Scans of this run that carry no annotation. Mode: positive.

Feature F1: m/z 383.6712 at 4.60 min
m/z 91.054 [21] 98.005 [100] 99.011 [6] 100.001 [6] 116.015 [12] 117.068 [13] 127.049 [28] 131.084 [11] 138.037 [19] 140.052 [12] 143.082 [12] 145.096 [7] 156.047 [30] 157.100 [8] 169.079 [13] 171.073 [7] 187.088 [22] 188.099 [9] 252.173 [15] 260.104 [8] 303.114 [8] 361.186 [12].

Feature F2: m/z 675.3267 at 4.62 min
m/z 100.075 [27] 151.086 [17] 153.065 [6] 166.085 [10] 169.095 [8] 192.101 [39] 196.107 [14] 264.085 [10] 266.148 [30] 267.153 [6] 301.152 [10] 317.182 [6] 343.164 [13] 389.163 [13] 393.161 [7] 447.273 [6] 473.250 [10] 492.246 [7] 588.258 [100] 589.260 [39] 590.263 [17] 675.324 [91].

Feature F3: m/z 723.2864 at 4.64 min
m/z 69.032 [7] 113.059 [20] 133.086 [7] 134.095 [7] 176.055 [13] 180.103 [11] 192.102 [7] 202.157 [14] 219.186 [8] 237.193 [8] 246.111 [7] 267.096 [21] 283.092 [21] 292.124 [8] 299.139 [8] 315.068 [7] 331.059 [41] 343.166 [8] 349.068 [41] 392.198 [21] 567.243 [100] 568.247 [46].

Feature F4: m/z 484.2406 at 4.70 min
m/z 96.080 [2] 133.062 [2] 180.104 [3] 181.074 [2] 189.055 [2] 219.064 [2] 269.085 [3] 284.120 [2] 285.117 [3] 289.155 [2] 301.167 [3] 321.114 [2] 345.141 [21] 346.142 [5] 359.158 [100] 360.162 [33] 361.172 [5] 362.178 [2] 464.168 [3] 466.340 [3] 467.348 [3] 481.229 [3].

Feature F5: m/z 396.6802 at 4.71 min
m/z 91.054 [16] 98.005 [100] 99.015 [7] 100.075 [14] 116.016 [31] 117.069 [13] 127.050 [62] 131.085 [16] 138.037 [6] 156.047 [13] 157.100 [6] 159.021 [9] 169.078 [7] 187.089 [11] 197.091 [18] 214.117 [25] 252.174 [6] 260.105 [9] 303.115 [9] 304.140 [13] 361.189 [23] 362.193 [7].

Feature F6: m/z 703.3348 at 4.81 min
m/z 124.078 [15] 133.083 [23] 177.110 [19] 343.164 [25] 381.144 [16] 411.162 [12] 437.170 [12] 448.220 [13] 453.166 [33] 454.174 [29] 455.182 [42] 458.207 [50] 463.242 [13] 507.234 [46] 520.245 [19] 521.250 [29] 578.247 [100] 579.253 [57] 580.262 [50] 581.264 [21] 591.314 [19] 703.330 [33].

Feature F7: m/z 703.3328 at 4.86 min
m/z 180.100 [9] 287.100 [7] 289.116 [6] 290.105 [11] 343.164 [24] 381.139 [6] 453.163 [42] 454.173 [40] 455.179 [41] 456.184 [18] 458.204 [9] 459.213 [7] 574.196 [6] 578.250 [100] 579.249 [22] 580.262 [22] 591.320 [10] 700.281 [6] 700.334 [6] 701.274 [7] 701.323 [10] 703.337 [37].

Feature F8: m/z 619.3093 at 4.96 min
m/z 289.940 [7] 299.137 [84] 300.141 [15] 331.951 [11] 351.959 [6] 393.967 [24] 413.977 [11] 415.970 [15] 455.983 [24] 457.981 [7] 475.994 [21] 477.986 [37] 480.210 [7] 494.225 [60] 495.231 [28] 496.234 [7] 500.237 [18] 501.246 [7] 540.002 [100] 558.015 [38] 587.282 [78] 588.285 [31].

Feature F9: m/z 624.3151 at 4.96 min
m/z 393.970 [3] 475.991 [2] 477.985 [4] 500.239 [5] 501.245 [3] 540.002 [11] 558.014 [3] 622.024 [100].

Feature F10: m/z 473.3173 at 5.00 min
m/z 84.079 [10] 120.079 [5] 124.076 [5] 125.097 [5] 142.939 [6] 149.099 [5] 163.146 [5] 166.086 [5] 189.105 [5] 232.094 [5] 273.217 [20] 274.223 [5] 385.306 [5] 396.322 [7] 414.333 [34] 415.336 [8] 452.319 [6] 453.318 [5] 456.340 [5] 470.281 [20] 471.303 [26] 473.315 [100].

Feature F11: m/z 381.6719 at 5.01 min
m/z 91.054 [21] 98.005 [100] 99.016 [13] 99.999 [11] 100.075 [18] 116.015 [36] 117.069 [14] 126.036 [22] 127.049 [76] 131.084 [20] 140.050 [33] 143.083 [12] 157.076 [6] 157.102 [9] 159.019 [6] 197.091 [11] 214.115 [33] 252.171 [13] 260.102 [11] 303.114 [8] 304.138 [20] 361.190 [18].

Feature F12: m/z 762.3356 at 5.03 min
m/z 98.004 [14] 100.073 [5] 177.111 [5] 214.115 [8] 266.093 [7] 353.160 [5] 446.245 [14] 448.252 [12] 449.256 [8] 463.261 [9] 491.257 [12] 492.263 [7] 493.218 [5] 519.199 [7] 545.248 [20] 546.248 [7] 562.275 [16] 563.284 [5] 606.268 [100] 607.270 [38] 608.270 [18] 762.334 [14].

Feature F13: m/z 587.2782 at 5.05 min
m/z 89.059 [9] 102.067 [4] 124.078 [5] 133.083 [8] 144.075 [2] 166.087 [2] 177.109 [5] 255.143 [2] 297.118 [3] 299.135 [100] 300.139 [24] 301.142 [4] 343.158 [8] 464.207 [4] 527.255 [2] 585.260 [7] 587.279 [88].

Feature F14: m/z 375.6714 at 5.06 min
m/z 91.053 [13] 98.004 [74] 99.010 [5] 116.015 [15] 117.068 [10] 120.079 [4] 125.069 [5] 127.048 [25] 131.083 [16] 140.051 [100] 141.053 [8] 143.081 [9] 145.096 [9] 153.064 [7] 157.098 [4] 159.020 [5] 171.092 [35] 188.101 [4] 252.170 [12] 303.114 [5] 332.142 [4] 361.185 [9].

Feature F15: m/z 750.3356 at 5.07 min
m/z 98.005 [15] 140.051 [6] 171.092 [14] 240.077 [4] 242.091 [4] 252.171 [9] 349.169 [5] 361.186 [6] 422.237 [14] 465.242 [19] 466.245 [5] 492.272 [5] 501.224 [5] 519.235 [52] 520.238 [17] 536.261 [72] 537.263 [25] 538.264 [6] 580.250 [100] 581.252 [41] 582.253 [11] 750.332 [4].

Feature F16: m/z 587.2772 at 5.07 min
m/z 299.135 [100] 300.139 [19] 301.147 [6] 587.278 [79].

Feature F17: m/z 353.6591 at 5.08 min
m/z 70.995 [6] 84.078 [5] 91.053 [16] 98.005 [70] 99.008 [8] 107.085 [5] 117.068 [12] 120.078 [20] 121.100 [7] 127.050 [12] 131.085 [21] 133.100 [23] 138.036 [29] 140.051 [100] 143.086 [9] 145.095 [8] 171.094 [44] 252.171 [23] 253.174 [7] 267.079 [5] 303.114 [5] 351.252 [5].

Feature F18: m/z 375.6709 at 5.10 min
m/z 91.053 [15] 98.004 [78] 99.006 [6] 116.015 [21] 117.067 [9] 125.068 [5] 127.048 [37] 131.083 [15] 138.035 [9] 140.051 [100] 141.054 [10] 142.048 [5] 143.081 [8] 145.096 [9] 153.062 [6] 157.098 [8] 171.092 [36] 252.171 [15] 260.101 [6] 278.147 [7] 332.139 [5] 361.186 [9].

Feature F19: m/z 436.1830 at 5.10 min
m/z 92.048 [4] 108.043 [16] 120.079 [8] 127.121 [2] 129.069 [5] 146.094 [5] 156.009 [100] 157.012 [10] 158.005 [5] 164.104 [2] 200.141 [3] 202.156 [8] 237.193 [3] 241.097 [11] 392.196 [6].

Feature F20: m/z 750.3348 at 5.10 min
m/z 98.004 [20] 140.051 [7] 145.095 [6] 171.092 [15] 188.100 [7] 252.170 [11] 332.144 [7] 361.187 [9] 422.237 [18] 465.244 [23] 466.243 [7] 492.275 [7] 501.223 [6] 519.235 [68] 520.237 [23] 521.240 [6] 536.262 [75] 537.263 [28] 538.264 [7] 580.249 [100] 581.250 [36] 582.251 [11].

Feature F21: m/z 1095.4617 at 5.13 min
m/z 69.032 [3] 113.058 [25] 156.009 [4] 241.097 [6] 245.161 [2] 392.194 [100] 393.197 [24] 394.194 [7] 418.172 [2] 436.183 [8] 437.186 [2] 548.232 [5].

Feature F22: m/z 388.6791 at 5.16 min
m/z 92.048 [9] 98.005 [16] 99.007 [4] 100.074 [4] 108.043 [18] 116.014 [8] 120.079 [9] 127.049 [14] 129.067 [5] 131.083 [8] 140.051 [13] 144.079 [4] 146.094 [5] 156.009 [100] 171.094 [8] 197.090 [8] 202.156 [4] 214.116 [5] 241.097 [8] 309.251 [4] 361.185 [5] 362.189 [4].

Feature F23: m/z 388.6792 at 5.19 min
m/z 91.053 [18] 98.004 [100] 99.015 [9] 100.074 [16] 116.015 [51] 117.068 [16] 127.048 [85] 129.068 [8] 131.083 [20] 140.051 [79] 141.053 [7] 157.099 [10] 159.020 [17] 171.093 [31] 197.089 [26] 214.115 [36] 252.171 [9] 260.103 [23] 303.111 [16] 304.137 [30] 361.186 [30] 362.189 [8].

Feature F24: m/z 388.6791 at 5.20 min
m/z 91.053 [20] 98.004 [100] 99.015 [10] 100.074 [15] 116.015 [51] 117.068 [16] 127.048 [80] 129.068 [7] 131.084 [19] 140.051 [65] 143.083 [7] 157.099 [9] 159.020 [14] 171.093 [21] 197.089 [20] 214.116 [29] 252.171 [7] 260.103 [14] 303.112 [13] 304.138 [17] 361.186 [24] 362.189 [6].

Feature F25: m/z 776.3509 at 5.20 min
m/z 98.004 [11] 100.074 [4] 171.093 [4] 197.089 [2] 214.116 [4] 361.186 [3] 446.237 [7] 447.240 [2] 448.253 [10] 449.256 [3] 463.264 [6] 491.258 [10] 492.260 [3] 519.199 [3] 545.250 [14] 546.253 [5] 562.276 [11] 563.279 [4] 606.265 [100] 607.268 [41] 608.267 [11] 776.350 [7].

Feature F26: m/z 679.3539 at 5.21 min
m/z 87.044 [6] 89.058 [9] 124.080 [10] 127.048 [6] 133.082 [9] 144.075 [8] 166.087 [16] 171.093 [6] 197.089 [12] 214.116 [24] 221.136 [6] 252.171 [9] 301.149 [11] 361.187 [15] 362.190 [6] 378.212 [12] 448.255 [100] 449.257 [34] 465.279 [72] 466.282 [21] 509.266 [55] 510.272 [29].

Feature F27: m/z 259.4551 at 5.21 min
m/z 70.994 [7] 86.004 [4] 91.052 [24] 98.004 [33] 99.012 [6] 100.074 [7] 115.052 [4] 116.015 [62] 117.018 [4] 117.067 [8] 118.010 [3] 120.079 [3] 127.048 [20] 129.067 [10] 131.085 [9] 140.051 [100] 141.054 [6] 142.045 [3] 143.084 [5] 157.097 [5] 159.019 [16] 171.093 [11].

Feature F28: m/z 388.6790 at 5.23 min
m/z 91.053 [22] 98.004 [100] 99.014 [11] 100.074 [16] 116.015 [57] 117.068 [16] 127.048 [81] 129.068 [7] 131.084 [19] 140.051 [62] 143.083 [6] 157.099 [10] 159.020 [15] 171.092 [20] 197.089 [20] 214.116 [28] 252.171 [7] 260.103 [13] 303.112 [14] 304.137 [15] 361.186 [21] 362.189 [6].

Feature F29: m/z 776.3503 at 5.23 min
m/z 98.004 [12] 100.074 [4] 171.093 [3] 197.089 [2] 214.115 [4] 361.186 [3] 446.237 [8] 447.241 [2] 448.253 [10] 449.257 [3] 463.264 [6] 491.258 [10] 492.262 [3] 519.199 [3] 545.250 [14] 546.253 [5] 562.276 [11] 563.279 [4] 606.265 [100] 607.268 [40] 608.267 [11] 776.350 [7].

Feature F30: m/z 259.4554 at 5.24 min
m/z 70.992 [5] 72.992 [3] 86.005 [9] 91.052 [32] 98.004 [39] 99.014 [12] 100.074 [7] 115.053 [3] 116.015 [69] 117.069 [8] 127.048 [16] 128.056 [3] 129.070 [8] 131.085 [8] 140.050 [100] 141.056 [5] 142.049 [4] 143.085 [3] 157.099 [6] 159.020 [16] 171.090 [12] 229.044 [4].

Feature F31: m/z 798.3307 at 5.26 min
m/z 89.058 [1] 133.085 [3] 146.092 [2] 155.077 [1] 177.107 [2] 180.099 [1] 299.132 [1] 345.207 [2] 361.166 [1] 442.151 [3] 443.146 [2] 513.256 [2] 584.247 [3] 628.248 [20] 629.249 [7] 630.251 [2] 631.252 [1] 672.259 [1] 754.350 [1] 795.178 [1] 796.316 [15] 798.332 [100].

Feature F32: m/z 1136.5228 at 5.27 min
m/z 273.154 [2] 392.194 [3] 418.172 [1] 464.211 [6] 465.220 [6] 466.224 [2] 589.292 [21] 590.296 [8] 591.306 [3] 744.295 [2] 802.371 [3] 803.377 [2] 888.370 [19] 889.376 [10] 890.368 [4] 891.379 [2] 980.479 [9] 981.483 [4] 1011.437 [9] 1012.440 [10] 1013.444 [5] 1136.522 [100].

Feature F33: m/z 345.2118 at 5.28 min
m/z 146.058 [42] 147.055 [19] 160.063 [7] 161.067 [18] 162.053 [15] 170.059 [9] 172.037 [8] 184.072 [22] 185.073 [9] 187.086 [7] 201.062 [6] 201.098 [5] 205.057 [6] 206.066 [18] 216.063 [11] 219.073 [19] 282.183 [5] 284.197 [44] 285.193 [100] 286.196 [19] 328.185 [5] 345.212 [26].

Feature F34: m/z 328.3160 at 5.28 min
m/z 170.151 [3] 184.204 [3] 185.095 [2] 186.142 [2] 186.221 [14] 188.163 [10] 328.318 [100].

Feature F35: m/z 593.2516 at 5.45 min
m/z 308.121 [100] 309.125 [23] 310.137 [36] 311.140 [5] 326.132 [8] 343.162 [3].

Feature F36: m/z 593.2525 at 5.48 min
m/z 89.058 [4] 102.065 [3] 133.083 [6] 177.110 [2] 289.152 [2] 308.121 [100] 309.124 [26] 310.135 [42] 311.139 [5] 312.146 [2] 326.129 [5] 327.137 [4] 343.161 [11] 465.220 [2] 555.254 [3] 590.379 [2] 591.385 [4].

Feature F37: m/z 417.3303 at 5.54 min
m/z 95.083 [16] 107.083 [16] 109.099 [23] 119.084 [15] 121.099 [18] 133.100 [20] 135.115 [42] 145.100 [16] 147.114 [39] 149.131 [25] 159.114 [17] 161.129 [25] 175.146 [25] 187.145 [15] 201.159 [15] 215.174 [19] 247.165 [14] 261.181 [19] 339.268 [15] 357.275 [100] 358.278 [30] 415.277 [90].

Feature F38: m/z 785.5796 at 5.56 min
m/z 145.099 [4] 149.130 [2] 215.176 [3] 245.150 [3] 309.253 [56] 310.256 [33] 311.260 [5] 319.237 [3] 327.264 [3] 328.265 [2] 337.248 [19] 338.251 [13] 339.256 [2] 355.258 [81] 356.261 [55] 357.267 [10] 373.268 [100] 374.271 [67] 375.275 [11] 391.278 [43] 392.281 [30] 393.285 [5].

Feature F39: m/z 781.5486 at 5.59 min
m/z 145.099 [3] 215.176 [3] 245.150 [3] 309.253 [56] 310.257 [14] 319.237 [3] 327.264 [3] 337.247 [20] 338.251 [5] 355.258 [88] 356.261 [24] 357.265 [3] 373.268 [100] 374.271 [27] 375.274 [4] 391.278 [42] 392.281 [11].

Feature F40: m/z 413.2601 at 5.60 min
m/z 149.131 [1] 161.131 [1] 355.258 [1] 357.273 [1] 392.742 [1] 411.244 [24] 413.259 [100].

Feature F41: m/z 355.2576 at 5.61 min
m/z 107.084 [20] 109.099 [12] 119.083 [18] 121.100 [12] 133.099 [17] 135.114 [20] 145.099 [85] 147.114 [25] 149.129 [35] 159.114 [18] 161.129 [16] 173.130 [12] 187.144 [11] 199.145 [28] 201.162 [14] 211.146 [10] 213.160 [16] 215.176 [16] 227.177 [14] 309.253 [100] 310.256 [21] 355.257 [27].

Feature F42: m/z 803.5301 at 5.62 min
m/z 411.244 [75] 412.248 [31] 413.259 [100] 414.263 [27] 415.266 [4].

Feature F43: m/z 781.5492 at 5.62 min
m/z 145.099 [3] 309.253 [51] 310.256 [12] 325.248 [15] 326.251 [8] 327.261 [4] 337.247 [19] 338.251 [5] 353.242 [7] 354.246 [3] 355.258 [79] 356.261 [21] 357.266 [4] 371.252 [39] 372.255 [26] 373.267 [100] 374.271 [27] 375.274 [4] 389.262 [6] 390.265 [4] 391.278 [43] 392.281 [11].

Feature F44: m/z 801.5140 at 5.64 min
m/z 411.244 [100] 412.248 [26] 413.259 [70] 414.263 [17] 415.266 [2].

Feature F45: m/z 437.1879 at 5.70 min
m/z 95.084 [4] 109.099 [6] 119.084 [5] 145.094 [4] 147.115 [6] 159.115 [6] 160.117 [4] 171.113 [4] 199.143 [6] 211.149 [4] 219.169 [5] 227.172 [4] 253.187 [4] 267.163 [5] 303.112 [4] 325.246 [5] 381.313 [4] 399.315 [5] 427.209 [12] 434.229 [5] 435.240 [11] 437.186 [100].

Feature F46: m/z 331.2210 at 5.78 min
m/z 81.069 [15] 93.069 [17] 107.084 [17] 109.099 [12] 123.043 [18] 135.115 [40] 149.057 [28] 163.074 [19] 173.095 [20] 175.073 [27] 177.088 [29] 189.088 [18] 191.104 [72] 192.108 [13] 201.087 [29] 215.103 [21] 219.134 [18] 229.118 [17] 231.133 [16] 242.125 [13] 257.149 [100] 313.210 [28].

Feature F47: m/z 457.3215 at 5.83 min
m/z 95.085 [5] 151.108 [5] 165.088 [11] 177.122 [5] 191.178 [11] 231.174 [5] 285.185 [5] 351.159 [8] 387.179 [14] 455.300 [25] 457.321 [100].

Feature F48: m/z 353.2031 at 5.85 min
m/z 93.069 [38] 95.083 [32] 107.083 [81] 109.099 [50] 119.084 [60] 121.099 [63] 133.098 [76] 135.115 [100] 147.114 [94] 149.130 [50] 159.114 [50] 161.130 [75] 163.145 [48] 175.145 [69] 187.144 [49] 201.161 [57] 215.176 [96] 221.152 [45] 243.208 [33] 247.166 [69] 261.181 [50] 275.198 [30].

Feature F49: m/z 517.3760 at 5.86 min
m/z 124.037 [3] 264.264 [2] 357.277 [2] 395.220 [3] 413.232 [9] 414.235 [2] 431.186 [2] 431.241 [43] 432.246 [8] 433.236 [2] 449.251 [27] 450.256 [7] 467.263 [8] 468.264 [2] 485.353 [2] 487.364 [14] 488.371 [5] 489.381 [2] 514.309 [5] 515.327 [7] 515.365 [17] 517.378 [100].

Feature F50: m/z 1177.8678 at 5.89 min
m/z 339.263 [6] 357.273 [100] 358.277 [26] 359.280 [3] 375.284 [18] 376.287 [5] 767.569 [3] 785.579 [13] 786.583 [7].

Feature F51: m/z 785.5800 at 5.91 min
m/z 195.135 [3] 215.176 [3] 221.150 [2] 243.207 [2] 321.253 [3] 337.248 [4] 339.263 [8] 340.267 [2] 355.258 [13] 356.261 [5] 357.273 [100] 358.277 [27] 359.280 [3] 373.268 [7] 374.271 [2] 375.282 [3].

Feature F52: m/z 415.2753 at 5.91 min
m/z 105.069 [3] 121.099 [4] 133.100 [3] 135.114 [5] 147.115 [5] 149.130 [4] 157.099 [3] 159.114 [4] 161.131 [6] 175.146 [3] 187.145 [4] 199.145 [3] 213.159 [3] 247.166 [6] 261.180 [4] 337.247 [5] 355.257 [7] 357.273 [14] 358.278 [4] 395.218 [4] 413.259 [100] 415.275 [59].

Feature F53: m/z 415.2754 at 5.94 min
m/z 107.085 [5] 119.083 [4] 133.099 [5] 135.114 [5] 145.099 [6] 147.115 [7] 149.130 [5] 159.113 [4] 161.131 [6] 175.146 [4] 213.161 [4] 215.177 [7] 221.150 [3] 247.165 [6] 321.254 [3] 355.257 [4] 357.273 [22] 358.277 [6] 395.219 [7] 397.306 [8] 413.260 [63] 415.275 [100].

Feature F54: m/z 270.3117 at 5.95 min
m/z 102.125 [3] 103.128 [1] 158.187 [3] 184.203 [4] 186.219 [31] 187.224 [4] 270.310 [100].

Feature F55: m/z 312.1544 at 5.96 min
m/z 69.068 [2] 103.054 [8] 112.074 [11] 115.051 [4] 131.047 [18] 138.087 [3] 141.068 [81] 142.072 [8] 151.099 [3] 161.057 [9] 164.105 [4] 169.062 [100] 170.065 [20] 185.057 [2] 191.103 [3] 197.056 [29] 198.059 [3] 199.072 [21] 200.074 [3] 201.087 [5] 227.066 [53] 228.069 [6].

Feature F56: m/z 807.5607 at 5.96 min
m/z 413.260 [100] 414.263 [34] 415.275 [50] 416.279 [13] 433.285 [3].

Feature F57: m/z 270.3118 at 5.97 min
m/z 102.127 [2] 158.186 [4] 184.203 [4] 186.219 [30] 187.220 [3] 270.312 [100].

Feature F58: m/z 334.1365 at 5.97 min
m/z 105.069 [3] 121.062 [3] 123.042 [7] 123.116 [6] 135.042 [8] 135.079 [3] 135.116 [3] 137.058 [11] 138.060 [3] 145.097 [9] 149.057 [16] 149.093 [5] 150.058 [3] 163.071 [4] 163.110 [6] 173.094 [11] 177.088 [4] 191.104 [100] 192.108 [18] 203.101 [3] 209.115 [7] 259.166 [5].

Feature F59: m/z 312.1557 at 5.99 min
m/z 103.052 [4] 112.073 [9] 115.053 [4] 131.046 [12] 132.053 [3] 135.042 [5] 138.089 [4] 141.067 [88] 142.071 [10] 159.043 [4] 161.056 [6] 164.101 [3] 169.062 [100] 170.066 [15] 187.073 [5] 191.105 [6] 197.057 [30] 199.073 [25] 200.075 [4] 201.088 [7] 227.066 [44] 228.072 [6].

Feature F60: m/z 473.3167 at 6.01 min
m/z 147.114 [3] 165.090 [3] 187.143 [2] 457.286 [2] 471.299 [17] 473.316 [100].

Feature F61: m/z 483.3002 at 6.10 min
m/z 151.075 [5] 333.238 [19] 334.238 [10] 481.290 [4] 483.301 [100].

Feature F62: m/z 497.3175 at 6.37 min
m/z 124.038 [3] 184.069 [4] 333.236 [18] 334.239 [6] 495.298 [7] 497.315 [100].

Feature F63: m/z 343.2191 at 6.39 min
m/z 119.083 [5] 187.071 [7] 193.119 [34] 217.120 [9] 231.135 [20] 232.137 [5] 233.151 [6] 299.193 [14] 327.190 [12] 343.218 [100].

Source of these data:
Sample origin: Homo sapiens
Mass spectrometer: maXis
Preparation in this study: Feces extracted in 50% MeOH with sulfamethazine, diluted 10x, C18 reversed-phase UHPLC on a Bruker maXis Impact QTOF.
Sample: clinical group: HIV infection with opioid and methamphetamine addiction; extract: 50% methanol; material: feces; method: C18 RP-UHPLC, Bruker maXis Impact; treatment: no buffer
Dataset: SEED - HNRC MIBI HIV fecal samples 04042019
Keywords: CMI, SEED, HIV, fecal, Human
